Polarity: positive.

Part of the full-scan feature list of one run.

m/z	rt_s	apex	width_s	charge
313.914	903	1.7e1	3	-
660.663	903	1.6e1	5	-
637.314	903	1.5e1	3	-
635.628	903	9.1e0	3	-
102.510	903	8.1e0	4	-
110.021	904	2.3e1	14	-
113.519	904	1.3e1	14	-
507.273	904	1.7e1	7	-
183.968	904	1.4e1	8	-
161.977	904	9.1e0	4	-
677.702	904	8.1e0	4	-
510.499	905	3.0e1	9	-
606.613	905	2.4e1	7	-
313.283	905	2.7e1	8	-
662.679	905	1.9e1	6	-
650.673	905	1.8e1	3	-
179.002	905	1.2e1	4	-
645.617	905	1.1e1	6	-
112.971	905	9.1e0	4	-
100.071	905	7.1e0	4	-
536.528	906	2.8e1	8	-
111.282	906	1.0e1	8	-
530.495	906	9.1e0	3	-
702.559	906	5.1e0	5	-
138.983	906	3.6e1	18	-
524.519	906	3.5e1	4	-
100.965	906	2.4e1	6	-
114.019	906	2.3e1	13	-
466.456	906	1.7e1	6	-
186.000	906	1.4e1	8	-
486.496	906	1.0e1	5	-
465.432	906	9.1e0	5	-
111.912	906	6.1e0	3	-
146.985	907	2.3e1	13	-
167.996	907	2.0e1	3	-
648.651	907	2.0e1	3	-
609.634	907	1.5e1	7	-
504.479	907	9.1e0	4	-
145.965	907	3.9e1	5	-
574.547	907	2.4e1	6	-
537.533	907	1.9e1	8	-
572.542	907	1.6e1	6	-
553.557	907	1.5e1	8	-
657.626	907	1.3e1	2	-
511.521	907	1.2e1	4	-
542.206	907	4.1e0	5	-
142.994	908	3.7e1	5	-
508.494	908	2.8e1	7	-
520.498	908	2.3e1	11	-
101.970	908	1.9e1	11	-
183.973	908	2.1e1	4	-
137.974	908	1.5e1	4	-
178.996	908	1.3e1	3	-
470.492	908	1.2e1	4	-
131.540	908	8.1e0	6	-
391.827	908	7.1e0	4	-
110.023	909	2.5e1	7	-
630.602	909	1.7e1	12	-
550.544	909	3.7e1	6	-
566.579	909	3.0e1	5	-
632.636	909	2.8e1	3	-
113.973	909	2.7e1	6	-
604.582	909	2.4e1	7	-
546.520	909	2.1e1	6	-
600.563	909	1.8e1	4	-
102.512	909	1.1e1	6	-
112.402	909	5.1e0	7	-
494.814	910	2.1e1	4	-
715.221	910	1.4e1	5	-
512.529	910	2.8e1	8	-
580.584	910	2.7e1	9	-
547.507	910	1.7e1	4	-
137.969	910	1.6e1	4	-
580.595	911	3.0e1	12	-
567.575	911	1.9e1	4	-
676.687	911	1.7e1	4	-
527.535	911	1.2e1	6	-
101.014	911	3.5e1	23	-
453.797	911	3.0e1	8	-
100.959	911	2.4e1	10	-
577.554	911	2.2e1	7	-
480.461	911	1.6e1	5	-
589.575	911	1.6e1	3	-
102.135	911	1.3e1	4	-
360.817	911	8.1e0	5	-
112.215	911	7.8e0	3	-
552.558	912	3.5e1	5	-
582.610	912	2.6e1	7	-
540.553	912	2.5e1	6	-
576.569	912	2.5e1	4	-
484.507	912	1.7e1	3	-
273.174	912	1.2e1	3	-
165.998	912	3.8e1	18	-
117.965	912	3.0e1	11	-
560.523	912	2.4e1	12	-
314.922	912	6.3e0	5	-
146.992	913	2.7e1	7	-
568.591	913	2.2e1	10	-
555.580	913	1.6e1	4	-
626.658	913	1.3e1	2	-
